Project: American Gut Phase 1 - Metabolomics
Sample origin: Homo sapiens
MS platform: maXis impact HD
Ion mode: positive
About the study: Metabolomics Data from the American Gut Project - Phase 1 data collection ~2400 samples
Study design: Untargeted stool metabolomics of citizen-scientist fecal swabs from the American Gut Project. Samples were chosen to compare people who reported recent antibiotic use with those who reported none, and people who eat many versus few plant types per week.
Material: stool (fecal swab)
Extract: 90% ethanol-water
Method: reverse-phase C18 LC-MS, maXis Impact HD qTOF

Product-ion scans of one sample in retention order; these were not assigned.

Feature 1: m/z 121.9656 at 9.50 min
- INTENSE (>20%): 121.965
- MODERATE (5-20%): 120.989 / 122.096

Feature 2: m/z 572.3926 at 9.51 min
- INTENSE (>20%): 572.392
- MODERATE (5-20%): 134.068 / 140.065 / 157.123 / 161.103 / 171.179 / 186.126 / 189.119 / 217.168 / 235.047 / 241.934 / 283.181 / 284.287 / 285.276 / 320.966 / 323.095 / 327.197 / 410.043 / 499.757 / 514.578 / 531.474 / 537.428 / 554.414 / 554.493 / 555.410 / 569.403 / 569.459 / 570.190 / 570.417 / 570.727

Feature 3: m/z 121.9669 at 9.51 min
- INTENSE (>20%): 121.966
- MODERATE (5-20%): 108.946

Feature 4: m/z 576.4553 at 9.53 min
- INTENSE (>20%): 576.457
- MODERATE (5-20%): 133.105 / 177.116 / 239.994 / 262.306 / 269.915 / 287.143 / 298.330 / 355.207 / 501.816 / 527.363 / 557.415 / 572.381 / 572.887 / 573.360 / 573.393 / 573.450 / 573.894 / 574.377
- FAINT (<5%): 87.039 / 233.177 / 282.276 / 297.115 / 329.323 / 446.808 / 456.863 / 517.425 / 555.302

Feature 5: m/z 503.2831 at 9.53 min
- INTENSE (>20%): 501.369 / 503.283
- MODERATE (5-20%): 341.200 / 457.273 / 501.523
- FAINT (<5%): 80.951 / 197.946 / 326.735 / 336.093 / 357.188 / 399.224 / 417.229 / 439.776 / 445.410 / 456.958 / 460.295 / 464.137 / 475.273 / 488.477 / 501.225

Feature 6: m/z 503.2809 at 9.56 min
- INTENSE (>20%): 503.283
- MODERATE (5-20%): 164.107 / 194.984 / 248.084 / 251.090 / 256.135 / 283.267 / 349.264 / 399.230 / 401.207 / 411.198 / 443.297 / 457.280 / 458.284 / 459.280 / 460.144 / 466.215 / 501.180 / 501.343 / 501.377
- FAINT (<5%): 442.979 / 456.807 / 457.919 / 500.951

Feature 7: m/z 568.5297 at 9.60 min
- INTENSE (>20%): 227.202 / 266.288 / 267.233 / 280.296 / 282.280 / 284.295 / 310.311 / 311.312 / 534.525 / 550.523 / 551.524 / 552.537 / 553.536 / 565.533 / 565.571 / 566.567 / 568.524
- MODERATE (5-20%): 109.097 / 117.092 / 170.151 / 215.156 / 254.281 / 268.286 / 280.158 / 281.290 / 282.313 / 299.312 / 309.325 / 312.318 / 327.330 / 435.372 / 442.343 / 529.504 / 535.525 / 566.479 / 566.626

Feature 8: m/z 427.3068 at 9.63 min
- INTENSE (>20%): 165.089 / 427.302
- MODERATE (5-20%): 90.979 / 129.048 / 135.079 / 149.095 / 159.080 / 163.074 / 171.137 / 178.134 / 187.107 / 190.098 / 191.103 / 198.172 / 199.095 / 205.125 / 219.140 / 219.173 / 243.174 / 261.185 / 321.230 / 339.246 / 381.872 / 401.289 / 425.360
- FAINT (<5%): 137.100 / 186.142 / 191.147 / 331.255

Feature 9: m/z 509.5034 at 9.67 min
- INTENSE (>20%): 253.267 / 254.251 / 255.251 / 282.278 / 299.309 / 509.507
- MODERATE (5-20%): 140.070 / 185.186 / 227.174 / 255.227 / 256.278 / 271.274 / 272.287 / 281.294 / 282.229 / 283.175 / 283.286 / 284.302 / 300.299 / 381.325 / 445.986 / 454.035 / 492.206 / 506.338 / 506.529 / 506.581 / 507.300 / 507.337
- FAINT (<5%): 260.084 / 271.225 / 311.293 / 385.815 / 390.192 / 489.402

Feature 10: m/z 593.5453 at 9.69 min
- INTENSE (>20%): 311.294
- MODERATE (5-20%): 80.984 / 109.101 / 111.082 / 125.098 / 135.113 / 136.120 / 139.107 / 144.105 / 149.135 / 163.042 / 164.108 / 173.941 / 227.202 / 232.053 / 247.242 / 248.237 / 265.248 / 292.299 / 309.326 / 310.316 / 312.302 / 313.302 / 361.143 / 501.328 / 522.604 / 560.529 / 579.565 / 584.983 / 590.384 / 590.470 / 590.509 / 591.348 / 591.410 / 591.465 / 591.558

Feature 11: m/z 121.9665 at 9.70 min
- INTENSE (>20%): 121.966
- FAINT (<5%): 98.950 / 103.957

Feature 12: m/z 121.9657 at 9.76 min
- INTENSE (>20%): 121.966
- FAINT (<5%): 100.942

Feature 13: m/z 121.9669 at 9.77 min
- INTENSE (>20%): 121.965
- FAINT (<5%): 103.929 / 103.954

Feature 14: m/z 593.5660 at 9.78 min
- INTENSE (>20%): 265.255 / 310.309 / 311.296 / 312.298
- MODERATE (5-20%): 95.085 / 111.120 / 133.086 / 150.136 / 199.129 / 242.223 / 247.210 / 247.241 / 248.233 / 266.258 / 267.261 / 271.285 / 308.298 / 328.333 / 336.332 / 382.970 / 455.438 / 516.105 / 528.325 / 533.365 / 547.459 / 580.166 / 590.557 / 590.732 / 591.285 / 591.341 / 591.394 / 591.456
- FAINT (<5%): 125.136 / 135.116 / 283.262 / 590.436

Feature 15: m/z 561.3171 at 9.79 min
- INTENSE (>20%): 310.316 / 559.380 / 561.325
- MODERATE (5-20%): 128.071 / 151.109 / 221.228 / 285.132 / 327.339 / 457.265 / 515.313 / 559.517
- FAINT (<5%): 282.287 / 415.232 / 558.979 / 559.317

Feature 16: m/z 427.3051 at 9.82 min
- INTENSE (>20%): 427.304
- MODERATE (5-20%): 90.981 / 165.093 / 191.110 / 218.019 / 219.139 / 229.157 / 387.360 / 410.217 / 425.230 / 425.286
- FAINT (<5%): 135.079 / 138.058 / 190.901 / 192.107 / 202.120 / 205.124 / 222.968 / 300.275 / 358.317 / 373.303 / 381.325 / 409.333

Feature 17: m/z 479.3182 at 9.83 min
- INTENSE (>20%): 98.983 / 99.991 / 124.934 / 142.933 / 212.231 / 239.259 / 267.165 / 288.336 / 311.136 / 340.203 / 393.006 / 396.974 / 397.903 / 435.353 / 436.371 / 459.277 / 460.988 / 465.376 / 477.297

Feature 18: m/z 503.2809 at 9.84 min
- INTENSE (>20%): 503.283
- MODERATE (5-20%): 104.006 / 457.281 / 501.492
- FAINT (<5%): 164.034 / 200.099 / 236.242 / 371.234 / 395.829 / 435.943 / 458.284 / 459.296 / 459.805 / 459.914 / 482.008 / 501.348 / 501.380

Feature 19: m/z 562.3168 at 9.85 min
- INTENSE (>20%): 559.376 / 559.512 / 560.383 / 560.511
- MODERATE (5-20%): 87.047 / 109.101 / 113.062 / 122.100 / 134.110 / 161.121 / 183.060 / 263.239 / 282.279 / 295.208 / 309.338 / 310.303 / 350.966 / 372.188 / 415.249 / 429.190 / 457.273 / 515.321 / 557.881
- FAINT (<5%): 124.082 / 129.069 / 279.227 / 458.285 / 515.284 / 519.260 / 558.569

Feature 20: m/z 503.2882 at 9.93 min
- INTENSE (>20%): 503.284
- MODERATE (5-20%): 147.013 / 190.022 / 443.333 / 458.280 / 500.474 / 501.338 / 501.366
- FAINT (<5%): 107.086 / 155.072 / 165.091 / 213.028 / 243.904 / 343.192 / 365.062 / 399.236 / 437.194 / 457.269 / 459.237 / 459.279 / 500.418

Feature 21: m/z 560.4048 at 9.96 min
- INTENSE (>20%): 87.021 / 101.099 / 124.088 / 125.089 / 139.074 / 158.966 / 168.067 / 227.100 / 282.281 / 313.139 / 323.828 / 326.870 / 333.120 / 335.221 / 353.231 / 363.005 / 392.944 / 411.265 / 415.276 / 426.819 / 445.258 / 457.270 / 478.970 / 494.966 / 501.388 / 515.301 / 516.323 / 516.966 / 521.246 / 537.276 / 555.052 / 557.321 / 557.362 / 557.531 / 558.273 / 558.448

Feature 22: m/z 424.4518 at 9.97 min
- INTENSE (>20%): 424.454
- MODERATE (5-20%): 172.173
- FAINT (<5%): 87.043 / 90.976 / 141.157 / 158.967 / 173.159 / 200.202 / 214.217 / 216.922 / 242.286 / 290.969 / 333.165 / 336.161 / 338.156 / 363.178 / 377.314 / 422.233 / 422.358

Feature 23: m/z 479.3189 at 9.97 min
- INTENSE (>20%): 479.326
- MODERATE (5-20%): 98.985 / 159.119 / 285.163 / 312.132 / 344.218
- FAINT (<5%): 89.058 / 90.975 / 133.085 / 135.075 / 303.158 / 311.132 / 436.364 / 437.365 / 477.075 / 477.520

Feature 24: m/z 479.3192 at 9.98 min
- INTENSE (>20%): 479.323
- MODERATE (5-20%): 98.984 / 105.071 / 124.940 / 191.902 / 213.113 / 226.953 / 260.001 / 283.171 / 303.836 / 311.143 / 342.975 / 345.025 / 346.871 / 430.013 / 476.415 / 476.947 / 477.311
- FAINT (<5%): 195.006 / 268.791 / 312.143 / 411.107 / 411.227 / 413.271 / 419.243 / 421.216 / 436.984 / 465.370 / 475.959

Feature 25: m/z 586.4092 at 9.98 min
- INTENSE (>20%): 80.949 / 138.066 / 177.116 / 233.174 / 243.952 / 246.986 / 253.215 / 265.939 / 274.937 / 296.288 / 298.296 / 299.281 / 303.172 / 314.199 / 323.727 / 329.287 / 343.234 / 353.220 / 358.200 / 362.731 / 416.129 / 430.281 / 493.220 / 509.327 / 545.376 / 548.548 / 566.516 / 566.548 / 586.405
- MODERATE (5-20%): 443.253 / 567.698 / 571.473 / 584.564

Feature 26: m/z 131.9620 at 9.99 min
- INTENSE (>20%): 86.096 / 121.966 / 131.961
- MODERATE (5-20%): 122.975
- FAINT (<5%): 117.057

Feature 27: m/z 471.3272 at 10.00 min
- INTENSE (>20%): 471.329
- MODERATE (5-20%): 469.264
- FAINT (<5%): 95.084 / 171.134 / 283.180 / 288.046 / 327.046 / 402.989 / 403.266 / 427.213 / 468.345 / 468.464 / 468.556 / 469.296 / 469.327

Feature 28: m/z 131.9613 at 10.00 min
- INTENSE (>20%): 121.966 / 131.962
- MODERATE (5-20%): 86.097
- FAINT (<5%): 122.960

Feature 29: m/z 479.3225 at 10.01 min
- INTENSE (>20%): 479.325
- MODERATE (5-20%): 90.973 / 98.984 / 124.939 / 248.859 / 369.003 / 436.373 / 477.441
- FAINT (<5%): 109.101 / 142.941 / 177.002 / 213.140 / 226.946 / 264.218 / 309.285 / 340.943 / 344.221 / 382.325 / 385.121 / 429.268 / 432.342 / 435.355 / 476.295 / 476.436 / 477.523

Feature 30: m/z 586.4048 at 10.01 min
- INTENSE (>20%): 583.396 / 586.398
- MODERATE (5-20%): 140.970 / 157.115 / 213.150 / 255.238 / 266.867 / 282.268 / 296.303 / 301.217 / 310.313 / 326.286 / 351.901 / 405.369 / 471.333 / 516.048 / 523.985 / 530.487 / 530.836 / 542.977 / 558.006 / 560.364 / 569.269 / 580.391 / 582.747 / 583.317 / 583.466 / 583.806 / 584.489

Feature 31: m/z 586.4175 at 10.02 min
- INTENSE (>20%): 583.384 / 586.411
- MODERATE (5-20%): 80.944 / 85.103 / 87.046 / 96.089 / 99.083 / 166.102 / 208.106 / 212.919 / 247.836 / 273.184 / 417.350 / 430.400 / 466.198 / 477.980 / 514.827 / 538.821 / 543.338 / 545.616 / 558.021 / 566.538 / 581.002 / 582.833 / 582.888 / 583.026 / 583.885 / 584.444 / 584.579 / 584.884

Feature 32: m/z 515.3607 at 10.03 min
- INTENSE (>20%): 515.355
- MODERATE (5-20%): 137.052 / 165.124 / 179.036 / 214.053 / 216.920 / 256.267 / 311.136 / 312.045 / 379.298 / 428.936 / 448.938 / 469.272 / 469.319 / 513.332 / 513.511
- FAINT (<5%): 181.203 / 198.977 / 226.937 / 251.122 / 264.972 / 284.270 / 299.095 / 317.009 / 324.984 / 378.331 / 422.280 / 444.904 / 447.015 / 470.314 / 470.363 / 512.507 / 512.716 / 513.234

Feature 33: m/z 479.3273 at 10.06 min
- INTENSE (>20%): 479.324
- MODERATE (5-20%): 116.995 / 124.938 / 311.136
- FAINT (<5%): 98.982 / 107.974 / 158.039 / 173.018 / 174.933 / 233.168 / 289.295 / 365.173 / 419.234 / 420.235 / 435.957 / 437.995 / 465.376 / 476.302 / 476.422 / 477.265 / 477.395

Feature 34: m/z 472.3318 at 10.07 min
- INTENSE (>20%): 90.976 / 170.031 / 259.243 / 349.182 / 353.133 / 385.183 / 397.124 / 432.967 / 451.388 / 470.215

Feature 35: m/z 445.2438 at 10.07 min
- INTENSE (>20%): 443.298 / 445.239
- MODERATE (5-20%): 167.069 / 213.059 / 399.233 / 443.336
- FAINT (<5%): 188.955 / 215.141 / 236.990 / 247.123 / 265.161 / 276.138 / 311.196 / 313.297 / 336.970 / 354.230 / 404.977 / 442.325 / 443.389

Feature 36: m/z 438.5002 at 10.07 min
- INTENSE (>20%): 98.984 / 438.504
- MODERATE (5-20%): 90.976 / 155.185
- FAINT (<5%): 85.107 / 87.044 / 168.034 / 184.050 / 198.148 / 203.123 / 239.151 / 267.177 / 280.274 / 296.233 / 396.259 / 402.951 / 436.226

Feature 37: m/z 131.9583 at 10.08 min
- INTENSE (>20%): 121.966
- MODERATE (5-20%): 86.098 / 103.957 / 131.958

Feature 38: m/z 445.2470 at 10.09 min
- INTENSE (>20%): 399.237 / 443.297 / 443.342
- MODERATE (5-20%): 123.041 / 177.073 / 187.037 / 219.201 / 283.153 / 332.722 / 377.223 / 403.370 / 443.409

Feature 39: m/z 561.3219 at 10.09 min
- INTENSE (>20%): 559.381 / 559.515 / 561.324
- MODERATE (5-20%): 183.068 / 262.253 / 281.298 / 282.286 / 536.371 / 558.446
- FAINT (<5%): 115.114 / 139.070 / 182.145 / 204.129 / 246.147 / 291.738 / 299.159 / 310.309 / 457.280 / 510.881 / 516.509 / 541.360 / 558.549 / 559.166 / 559.294

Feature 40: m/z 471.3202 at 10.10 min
- INTENSE (>20%): 106.964 / 133.084 / 135.003 / 158.962 / 190.902 / 204.105 / 216.925 / 223.878 / 231.207 / 302.982 / 303.022 / 335.783 / 382.326 / 400.260 / 424.379 / 429.264 / 432.946 / 445.329 / 451.327 / 468.325 / 468.418 / 468.476 / 468.540 / 469.175 / 469.236 / 469.285 / 469.356 / 469.402
